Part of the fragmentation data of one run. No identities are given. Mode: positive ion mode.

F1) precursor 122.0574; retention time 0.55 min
[
#1 picco 122.057: 999
#2 picco 120.010: 50
#3 picco 105.030: 31
]

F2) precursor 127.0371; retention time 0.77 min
[
#1 picco 127.038: 999
#2 picco 84.959: 559
#3 picco 102.967: 67
#4 picco 120.981: 67
#5 picco 108.032: 43
#6 picco 120.960: 43
]

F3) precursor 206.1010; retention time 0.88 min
[
#1 picco 188.071: 999
#2 picco 146.059: 357
#3 picco 118.065: 105
#4 picco 189.075: 102
#5 picco 206.098: 97
#6 picco 159.093: 92
#7 picco 144.080: 78
#8 picco 170.061: 71
#9 picco 142.067: 63
#10 picco 131.880: 57
#11 picco 117.047: 46
#12 picco 190.077: 46
#13 picco 140.992: 41
#14 picco 183.000: 41
#15 picco 99.113: 38
#16 picco 132.066: 37
#17 picco 132.086: 37
#18 picco 181.009: 36
#19 picco 176.933: 34
#20 picco 137.021: 33
#21 picco 186.957: 33
#22 picco 163.035: 31
#23 picco 160.078: 30
#24 picco 147.052: 26
#25 picco 184.972: 23
#26 picco 187.043: 23
]

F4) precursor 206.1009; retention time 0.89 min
[
#1 picco 188.071: 999
#2 picco 146.059: 348
#3 picco 189.072: 110
#4 picco 144.082: 107
#5 picco 147.062: 88
#6 picco 159.092: 76
#7 picco 142.063: 63
#8 picco 143.072: 61
#9 picco 170.057: 45
#10 picco 130.066: 44
#11 picco 118.064: 41
#12 picco 132.082: 35
#13 picco 117.056: 29
#14 picco 162.005: 27
#15 picco 187.918: 24
#16 picco 115.054: 23
#17 picco 187.990: 23
#18 picco 149.062: 21
]

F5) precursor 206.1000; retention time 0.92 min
[
#1 picco 188.071: 999
#2 picco 146.060: 351
#3 picco 189.074: 152
#4 picco 144.081: 93
#5 picco 118.064: 73
#6 picco 159.092: 56
#7 picco 132.079: 55
#8 picco 170.060: 41
#9 picco 143.070: 40
#10 picco 147.063: 27
#11 picco 117.058: 26
#12 picco 130.064: 21
#13 picco 145.085: 21
]

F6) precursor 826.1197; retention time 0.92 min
[
#1 picco 622.032: 999
#2 picco 205.095: 287
#3 picco 188.067: 260
#4 picco 146.057: 171
#5 picco 623.034: 151
#6 picco 624.024: 89
#7 picco 245.936: 86
#8 picco 206.099: 74
#9 picco 540.000: 65
#10 picco 497.025: 58
#11 picco 362.409: 54
#12 picco 504.175: 54
#13 picco 621.959: 52
#14 picco 710.333: 52
#15 picco 553.933: 50
#16 picco 593.885: 50
#17 picco 508.761: 48
#18 picco 633.994: 48
#19 picco 674.107: 48
#20 picco 724.709: 48
#21 picco 431.459: 47
#22 picco 508.006: 47
#23 picco 623.958: 47
#24 picco 633.120: 47
#25 picco 675.956: 47
#26 picco 684.998: 47
#27 picco 766.402: 47
#28 picco 167.998: 45
#29 picco 392.079: 45
#30 picco 433.231: 45
#31 picco 492.067: 45
#32 picco 745.086: 45
#33 picco 326.076: 43
#34 picco 451.884: 43
#35 picco 550.967: 43
#36 picco 542.352: 39
]

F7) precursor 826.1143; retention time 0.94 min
[
#1 picco 622.024: 999
#2 picco 205.096: 411
#3 picco 188.070: 338
#4 picco 146.058: 162
#5 picco 623.036: 162
#6 picco 624.027: 126
#7 picco 540.005: 101
#8 picco 621.729: 86
#9 picco 644.002: 82
#10 picco 670.744: 80
#11 picco 628.280: 78
#12 picco 621.892: 76
#13 picco 374.021: 73
#14 picco 635.353: 71
#15 picco 458.521: 69
#16 picco 158.946: 67
#17 picco 475.992: 67
#18 picco 621.944: 67
#19 picco 539.962: 65
#20 picco 621.838: 65
#21 picco 521.245: 63
#22 picco 588.440: 63
#23 picco 491.417: 61
#24 picco 660.969: 61
#25 picco 383.905: 59
#26 picco 506.930: 59
#27 picco 652.469: 57
#28 picco 190.987: 55
#29 picco 372.918: 55
#30 picco 381.039: 55
#31 picco 476.136: 55
#32 picco 455.985: 52
#33 picco 287.944: 50
#34 picco 415.954: 50
#35 picco 430.211: 50
#36 picco 478.993: 50
]

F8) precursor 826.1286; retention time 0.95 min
[
#1 picco 622.030: 999
#2 picco 205.100: 221
#3 picco 623.024: 192
#4 picco 203.057: 126
#5 picco 206.100: 126
#6 picco 188.075: 117
#7 picco 621.691: 91
#8 picco 679.003: 62
#9 picco 607.893: 60
#10 picco 634.582: 59
#11 picco 695.405: 53
#12 picco 144.071: 51
#13 picco 175.063: 51
#14 picco 699.062: 49
#15 picco 333.946: 48
#16 picco 376.859: 48
#17 picco 413.974: 48
#18 picco 189.075: 46
#19 picco 194.990: 46
#20 picco 824.392: 46
#21 picco 246.917: 44
#22 picco 374.959: 44
#23 picco 684.999: 44
#24 picco 786.042: 44
#25 picco 248.934: 42
#26 picco 287.965: 42
#27 picco 434.754: 42
#28 picco 628.452: 40
#29 picco 673.525: 40
#30 picco 407.126: 38
#31 picco 678.005: 38
#32 picco 327.904: 37
#33 picco 330.907: 37
#34 picco 409.147: 37
#35 picco 535.887: 37
#36 picco 539.743: 37
]

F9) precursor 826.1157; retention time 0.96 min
[
#1 picco 622.029: 999
#2 picco 188.072: 184
#3 picco 205.094: 168
#4 picco 623.031: 149
#5 picco 203.056: 78
#6 picco 331.958: 73
#7 picco 476.001: 70
#8 picco 146.058: 67
#9 picco 558.025: 65
#10 picco 540.012: 64
#11 picco 608.240: 56
#12 picco 593.903: 52
#13 picco 705.051: 46
#14 picco 368.857: 44
#15 picco 622.956: 44
#16 picco 623.368: 44
#17 picco 403.431: 43
#18 picco 587.868: 43
#19 picco 597.490: 43
#20 picco 288.936: 41
#21 picco 644.039: 41
#22 picco 187.059: 40
#23 picco 674.098: 40
#24 picco 462.212: 38
#25 picco 542.018: 38
#26 picco 621.694: 38
#27 picco 657.580: 37
#28 picco 684.777: 37
#29 picco 738.481: 37
#30 picco 495.001: 35
#31 picco 537.544: 35
#32 picco 635.441: 35
#33 picco 707.104: 35
#34 picco 783.734: 35
#35 picco 622.247: 34
#36 picco 684.934: 34
]

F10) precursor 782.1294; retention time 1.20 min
[
#1 picco 144.082: 999
#2 picco 161.105: 811
#3 picco 162.114: 251
#4 picco 622.011: 205
#5 picco 145.083: 181
#6 picco 389.669: 107
#7 picco 577.628: 107
#8 picco 591.892: 97
#9 picco 655.108: 97
#10 picco 117.066: 94
#11 picco 560.397: 94
#12 picco 203.057: 90
#13 picco 419.712: 90
#14 picco 658.226: 90
#15 picco 725.390: 90
#16 picco 161.009: 87
#17 picco 644.029: 87
#18 picco 107.964: 84
#19 picco 373.221: 84
#20 picco 382.020: 80
#21 picco 406.283: 77
#22 picco 682.040: 77
#23 picco 228.976: 74
#24 picco 444.877: 74
#25 picco 329.069: 70
#26 picco 589.808: 70
#27 picco 545.922: 67
#28 picco 762.937: 67
#29 picco 263.937: 64
#30 picco 447.922: 64
#31 picco 408.147: 60
#32 picco 408.877: 57
#33 picco 716.272: 57
#34 picco 336.818: 54
#35 picco 622.160: 54
#36 picco 629.098: 54
]

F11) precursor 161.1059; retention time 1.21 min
[
#1 picco 144.082: 999
#2 picco 147.032: 207
#3 picco 145.083: 116
#4 picco 97.969: 105
#5 picco 138.028: 85
#6 picco 132.078: 79
#7 picco 81.071: 77
#8 picco 131.975: 71
#9 picco 150.032: 71
#10 picco 84.945: 68
#11 picco 113.961: 65
#12 picco 136.952: 65
#13 picco 99.010: 60
]

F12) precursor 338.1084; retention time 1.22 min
[
#1 picco 338.109: 999
#2 picco 176.072: 182
#3 picco 331.209: 182
#4 picco 249.991: 166
#5 picco 258.985: 161
#6 picco 172.053: 131
#7 picco 118.922: 126
#8 picco 276.120: 126
#9 picco 309.166: 121
#10 picco 315.027: 121
#11 picco 191.022: 116
#12 picco 212.008: 111
#13 picco 313.210: 111
#14 picco 180.083: 96
#15 picco 277.006: 96
#16 picco 257.871: 91
#17 picco 207.026: 86
#18 picco 280.967: 86
#19 picco 310.075: 86
#20 picco 230.836: 81
#21 picco 333.893: 81
#22 picco 336.393: 81
]

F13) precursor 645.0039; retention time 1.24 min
[
#1 picco 127.041: 999
#2 picco 539.909: 947
#3 picco 332.366: 868
#4 picco 389.979: 841
#5 picco 484.533: 815
#6 picco 372.344: 789
#7 picco 420.460: 789
#8 picco 400.837: 736
#9 picco 412.857: 684
#10 picco 221.015: 657
#11 picco 228.967: 657
#12 picco 337.086: 631
#13 picco 425.876: 631
#14 picco 286.010: 605
#15 picco 338.109: 578
#16 picco 524.866: 578
#17 picco 326.931: 552
#18 picco 420.970: 526
#19 picco 611.010: 526
#20 picco 329.021: 500
#21 picco 432.860: 500
#22 picco 574.881: 500
#23 picco 592.018: 500
#24 picco 642.778: 500
#25 picco 273.028: 473
#26 picco 292.953: 473
#27 picco 339.004: 473
#28 picco 380.005: 473
#29 picco 424.825: 447
#30 picco 538.998: 447
#31 picco 469.769: 421
#32 picco 508.492: 421
#33 picco 618.565: 421
]

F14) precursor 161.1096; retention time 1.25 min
[
#1 picco 144.080: 999
#2 picco 145.081: 193
#3 picco 145.064: 100
#4 picco 115.981: 90
#5 picco 116.963: 70
#6 picco 112.990: 65
#7 picco 143.075: 63
#8 picco 117.068: 60
#9 picco 135.941: 58
#10 picco 146.084: 58
#11 picco 113.964: 55
#12 picco 144.043: 55
#13 picco 161.106: 48
#14 picco 125.960: 45
]

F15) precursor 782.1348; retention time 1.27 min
[
#1 picco 161.107: 999
#2 picco 144.081: 796
#3 picco 622.024: 311
#4 picco 145.083: 145
#5 picco 162.111: 131
#6 picco 623.019: 70
#7 picco 447.537: 59
#8 picco 539.995: 56
#9 picco 606.570: 56
#10 picco 82.022: 54
#11 picco 407.777: 54
#12 picco 348.834: 52
#13 picco 553.849: 52
#14 picco 511.493: 49
#15 picco 560.292: 47
#16 picco 644.022: 45
#17 picco 538.853: 43
#18 picco 548.880: 43
#19 picco 548.922: 43
#20 picco 202.013: 41
#21 picco 127.058: 40
#22 picco 270.976: 40
#23 picco 332.004: 40
#24 picco 621.893: 38
#25 picco 623.997: 38
#26 picco 724.015: 38
#27 picco 455.984: 36
#28 picco 477.976: 36
#29 picco 547.455: 36
#30 picco 568.697: 36
#31 picco 351.964: 34
#32 picco 550.816: 34
#33 picco 591.444: 34
#34 picco 643.376: 32
#35 picco 634.039: 31
#36 picco 643.996: 31
]

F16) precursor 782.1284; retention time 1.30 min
[
#1 picco 144.079: 999
#2 picco 161.107: 725
#3 picco 622.035: 221
#4 picco 162.111: 203
#5 picco 429.898: 100
#6 picco 644.026: 95
#7 picco 623.031: 88
#8 picco 361.928: 85
#9 picco 465.080: 85
#10 picco 162.088: 83
#11 picco 510.035: 80
#12 picco 248.964: 78
#13 picco 620.509: 78
#14 picco 147.004: 75
#15 picco 247.927: 75
#16 picco 592.998: 75
#17 picco 440.986: 70
#18 picco 524.012: 70
#19 picco 629.730: 70
#20 picco 145.084: 68
#21 picco 646.821: 68
#22 picco 691.887: 68
#23 picco 618.197: 63
#24 picco 495.882: 53
#25 picco 601.950: 53
#26 picco 606.447: 53
#27 picco 736.976: 53
#28 picco 377.073: 50
#29 picco 477.969: 50
#30 picco 646.006: 50
#31 picco 691.519: 50
#32 picco 275.048: 48
#33 picco 706.950: 48
#34 picco 418.019: 45
#35 picco 448.898: 45
#36 picco 450.819: 45
]

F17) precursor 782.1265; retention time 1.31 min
[
#1 picco 144.080: 999
#2 picco 161.107: 670
#3 picco 162.111: 205
#4 picco 145.086: 115
#5 picco 622.024: 100
#6 picco 115.054: 73
#7 picco 614.557: 67
#8 picco 358.046: 61
#9 picco 716.174: 61
#10 picco 621.972: 59
#11 picco 624.935: 55
#12 picco 129.058: 52
#13 picco 455.328: 52
#14 picco 509.334: 52
#15 picco 507.188: 48
#16 picco 192.905: 46
#17 picco 313.972: 46
#18 picco 667.491: 46
#19 picco 587.928: 44
#20 picco 614.654: 44
#21 picco 623.020: 44
#22 picco 665.806: 44
#23 picco 346.892: 42
#24 picco 587.440: 42
#25 picco 157.084: 40
#26 picco 163.111: 40
#27 picco 225.045: 40
#28 picco 540.022: 40
#29 picco 551.074: 40
#30 picco 670.499: 40
#31 picco 742.927: 40
#32 picco 397.987: 38
#33 picco 660.680: 38
#34 picco 418.937: 36
#35 picco 513.896: 36
#36 picco 738.892: 36
]

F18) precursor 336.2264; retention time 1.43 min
[
#1 picco 206.120: 999
#2 picco 171.158: 222
#3 picco 239.030: 196
#4 picco 208.054: 189
#5 picco 300.009: 176
#6 picco 127.029: 157
#7 picco 215.011: 157
#8 picco 308.906: 157
#9 picco 292.906: 137
#10 picco 329.087: 131
#11 picco 176.110: 124
#12 picco 166.011: 111
#13 picco 268.000: 111
#14 picco 291.009: 111
#15 picco 331.209: 111
]

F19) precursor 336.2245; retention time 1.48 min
[
#1 picco 336.226: 999
#2 picco 206.119: 911
#3 picco 247.928: 137
#4 picco 236.020: 128
#5 picco 325.993: 128
#6 picco 143.110: 124
#7 picco 263.054: 124
#8 picco 287.019: 119
#9 picco 173.014: 115
#10 picco 219.056: 115
#11 picco 324.023: 110
#12 picco 134.012: 106
#13 picco 203.022: 106
#14 picco 235.956: 106
#15 picco 131.115: 97
#16 picco 244.972: 97
#17 picco 283.041: 93
#18 picco 314.906: 93
#19 picco 331.208: 93
#20 picco 170.996: 88
#21 picco 164.921: 84
#22 picco 206.873: 84
#23 picco 293.207: 84
#24 picco 120.028: 80
#25 picco 264.014: 80
#26 picco 276.999: 75
]

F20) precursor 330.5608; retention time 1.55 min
[
#1 picco 162.055: 999
#2 picco 282.031: 525
#3 picco 190.051: 400
#4 picco 238.041: 310
#5 picco 256.049: 266
#6 picco 192.032: 225
#7 picco 264.016: 169
#8 picco 202.014: 154
#9 picco 300.038: 131
#10 picco 210.043: 123
#11 picco 208.059: 118
#12 picco 254.031: 118
#13 picco 149.064: 92
#14 picco 236.026: 92
#15 picco 302.042: 87
#16 picco 218.025: 79
#17 picco 116.050: 77
#18 picco 153.088: 72
#19 picco 159.109: 72
#20 picco 136.995: 64
#21 picco 264.903: 64
#22 picco 284.015: 61
#23 picco 314.275: 61
#24 picco 105.032: 59
#25 picco 184.009: 56
#26 picco 197.031: 56
#27 picco 221.030: 56
#28 picco 162.033: 54
#29 picco 269.230: 54
#30 picco 301.046: 51
#31 picco 265.898: 49
#32 picco 285.075: 49
#33 picco 141.084: 46
#34 picco 228.057: 46
#35 picco 209.041: 44
#36 picco 271.117: 44
]

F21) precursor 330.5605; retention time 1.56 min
[
#1 picco 162.056: 999
#2 picco 282.029: 431
#3 picco 190.047: 289
#4 picco 300.035: 245
#5 picco 256.050: 196
#6 picco 208.062: 181
#7 picco 246.006: 131
#8 picco 174.020: 121
#9 picco 254.037: 115
#10 picco 220.026: 112
#11 picco 239.040: 102
#12 picco 163.057: 94
#13 picco 202.019: 79
#14 picco 210.041: 79
#15 picco 169.027: 75
#16 picco 210.026: 69
#17 picco 149.059: 67
#18 picco 227.968: 67
#19 picco 322.083: 65
#20 picco 230.055: 62
#21 picco 313.218: 56
#22 picco 148.043: 54
#23 picco 184.013: 54
#24 picco 307.988: 54
#25 picco 149.035: 50
#26 picco 185.166: 50
#27 picco 228.063: 50
#28 picco 264.026: 48
#29 picco 265.018: 48
#30 picco 159.112: 46
#31 picco 236.022: 44
#32 picco 254.014: 44
#33 picco 287.032: 40
#34 picco 145.049: 39
#35 picco 192.032: 39
#36 picco 209.133: 39
]

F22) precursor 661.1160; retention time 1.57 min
[
#1 picco 453.063: 999
#2 picco 282.027: 456
#3 picco 471.070: 454
#4 picco 454.066: 216
#5 picco 264.019: 214
#6 picco 455.064: 130
#7 picco 472.078: 109
#8 picco 300.033: 108
#9 picco 273.025: 105
#10 picco 256.050: 100
#11 picco 246.007: 86
#12 picco 252.025: 72
#13 picco 283.037: 72
#14 picco 659.073: 71
#15 picco 162.056: 68
#16 picco 264.988: 63
#17 picco 208.055: 61
#18 picco 174.024: 59
#19 picco 202.022: 52
#20 picco 236.021: 50
#21 picco 395.049: 48
#22 picco 281.931: 46
#23 picco 457.138: 44
#24 picco 284.016: 42
#25 picco 465.545: 42
#26 picco 508.974: 42
#27 picco 246.056: 41
#28 picco 251.998: 41
#29 picco 322.001: 41
#30 picco 417.973: 41
#31 picco 651.029: 41
#32 picco 527.012: 40
#33 picco 159.080: 38
#34 picco 162.038: 38
#35 picco 556.523: 38
#36 picco 381.955: 37
]

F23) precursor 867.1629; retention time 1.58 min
[
#1 picco 453.060: 999
#2 picco 282.026: 555
#3 picco 471.067: 359
#4 picco 660.107: 297
#5 picco 246.009: 270
#6 picco 264.025: 226
#7 picco 454.070: 212
#8 picco 162.055: 169
#9 picco 238.038: 131
#10 picco 777.333: 131
#11 picco 841.354: 131
#12 picco 661.118: 112
#13 picco 455.063: 93
#14 picco 638.009: 93
#15 picco 517.503: 84
#16 picco 698.051: 82
#17 picco 724.431: 79
#18 picco 470.035: 76
#19 picco 473.069: 76
#20 picco 588.015: 76
#21 picco 300.046: 73
#22 picco 472.076: 73
#23 picco 283.035: 68
#24 picco 256.051: 65
#25 picco 472.500: 65
#26 picco 663.056: 65
#27 picco 667.906: 65
#28 picco 747.759: 65
#29 picco 220.035: 63
#30 picco 776.853: 63
#31 picco 254.165: 57
#32 picco 373.929: 57
#33 picco 537.002: 57
#34 picco 657.491: 57
#35 picco 236.018: 54
#36 picco 252.025: 54
]

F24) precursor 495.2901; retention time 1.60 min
[
#1 picco 112.112: 999
#2 picco 155.116: 866
#3 picco 282.031: 813
#4 picco 162.062: 666
#5 picco 129.135: 586
#6 picco 493.276: 586
#7 picco 454.482: 546
#8 picco 299.054: 506
#9 picco 412.436: 453
#10 picco 351.959: 440
#11 picco 358.017: 400
#12 picco 288.056: 386
#13 picco 300.039: 373
#14 picco 389.426: 373
#15 picco 464.020: 373
#16 picco 471.090: 373
#17 picco 489.047: 373
#18 picco 493.206: 373
#19 picco 423.018: 360
#20 picco 443.052: 333
#21 picco 140.064: 320
#22 picco 145.062: 320
#23 picco 293.086: 320
#24 picco 417.986: 320
#25 picco 470.954: 320
#26 picco 84.074: 306
#27 picco 221.029: 306
#28 picco 235.078: 306
#29 picco 466.257: 306
#30 picco 473.031: 306
#31 picco 421.203: 293
#32 picco 240.167: 280
#33 picco 409.092: 266
#34 picco 455.227: 266
#35 picco 479.519: 266
#36 picco 174.020: 253
]

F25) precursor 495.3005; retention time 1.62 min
[
#1 picco 495.297: 999
#2 picco 155.119: 244
#3 picco 162.058: 99
#4 picco 466.285: 89
#5 picco 229.198: 88
#6 picco 453.065: 80
#7 picco 266.096: 70
#8 picco 476.265: 70
#9 picco 129.132: 68
#10 picco 454.061: 63
#11 picco 400.260: 61
#12 picco 489.198: 61
#13 picco 357.264: 59
#14 picco 371.015: 59
#15 picco 437.043: 59
#16 picco 453.652: 59
#17 picco 472.049: 59
#18 picco 378.196: 57
#19 picco 382.861: 55
#20 picco 303.989: 53
#21 picco 464.249: 53
#22 picco 187.886: 51
#23 picco 463.522: 51
#24 picco 157.104: 49
#25 picco 239.093: 49
#26 picco 249.064: 49
#27 picco 404.066: 49
#28 picco 282.023: 48
#29 picco 313.020: 48
#30 picco 376.843: 48
#31 picco 478.285: 48
#32 picco 231.081: 46
#33 picco 275.011: 46
#34 picco 242.155: 44
#35 picco 379.171: 44
#36 picco 430.107: 44
]

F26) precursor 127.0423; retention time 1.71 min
[
#1 picco 127.039: 999
#2 picco 84.964: 277
#3 picco 124.028: 93
#4 picco 120.973: 90
#5 picco 98.975: 79
#6 picco 103.950: 52
#7 picco 84.055: 47
]

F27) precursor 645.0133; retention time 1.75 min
[
#1 picco 645.011: 999
#2 picco 483.152: 410
#3 picco 178.988: 360
#4 picco 561.957: 340
#5 picco 425.506: 330
#6 picco 492.857: 330
#7 picco 601.943: 330
#8 picco 426.934: 310
#9 picco 495.303: 290
#10 picco 527.435: 280
#11 picco 327.906: 250
#12 picco 509.801: 250
#13 picco 246.094: 230
#14 picco 374.982: 230
#15 picco 353.909: 220
#16 picco 468.870: 220
#17 picco 484.069: 220
#18 picco 411.976: 210
#19 picco 434.041: 210
#20 picco 459.728: 210
#21 picco 153.993: 200
#22 picco 210.934: 200
#23 picco 440.886: 200
#24 picco 636.323: 200
#25 picco 236.913: 190
#26 picco 517.992: 190
#27 picco 540.010: 190
#28 picco 642.997: 190
#29 picco 502.951: 180
#30 picco 551.027: 160
#31 picco 621.991: 160
]

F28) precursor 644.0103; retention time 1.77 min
[
#1 picco 644.011: 999
#2 picco 640.997: 62
#3 picco 419.517: 45
#4 picco 547.258: 45
#5 picco 345.056: 41
#6 picco 563.388: 41
#7 picco 561.440: 39
#8 picco 440.955: 37
#9 picco 405.065: 35
#10 picco 492.996: 35
#11 picco 351.918: 33
#12 picco 505.952: 33
#13 picco 478.939: 32
#14 picco 420.173: 31
#15 picco 518.874: 29
#16 picco 602.017: 29
#17 picco 564.856: 28
#18 picco 615.930: 28
#19 picco 434.273: 27
#20 picco 480.740: 27
#21 picco 541.009: 27
#22 picco 577.415: 27
#23 picco 331.162: 25
#24 picco 340.955: 25
#25 picco 500.853: 25
#26 picco 559.092: 25
#27 picco 373.967: 24
#28 picco 431.097: 24
#29 picco 493.165: 24
#30 picco 521.952: 24
#31 picco 543.944: 24
#32 picco 601.501: 24
#33 picco 345.086: 23
#34 picco 387.343: 23
#35 picco 303.024: 21
#36 picco 316.949: 21
]

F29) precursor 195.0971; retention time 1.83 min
[
#1 picco 135.042: 999
#2 picco 177.955: 877
#3 picco 174.032: 731
#4 picco 186.023: 633
#5 picco 98.972: 609
#6 picco 172.028: 560
#7 picco 97.990: 536
#8 picco 89.059: 511
#9 picco 93.051: 487
#10 picco 177.055: 438
]

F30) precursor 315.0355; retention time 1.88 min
[
#1 picco 149.059: 999
#2 picco 150.061: 270
#3 picco 86.099: 120
#4 picco 195.070: 110
#5 picco 273.031: 110
#6 picco 189.124: 89
#7 picco 286.963: 82
#8 picco 307.166: 75
#9 picco 199.140: 72
#10 picco 244.044: 72
#11 picco 272.018: 72
#12 picco 279.232: 72
#13 picco 174.128: 68
#14 picco 287.056: 68
#15 picco 299.024: 65
#16 picco 105.031: 62
#17 picco 153.053: 62
#18 picco 251.013: 62
#19 picco 263.087: 55
]

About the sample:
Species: Homo sapiens
Instrument: impact
Study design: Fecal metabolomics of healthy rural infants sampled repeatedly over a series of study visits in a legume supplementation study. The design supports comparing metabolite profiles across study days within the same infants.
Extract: ethanol-water (9:1)
Clinical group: healthy
Method: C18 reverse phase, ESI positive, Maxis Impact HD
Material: feces
Time: day 18
Data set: Malawi Legume Study
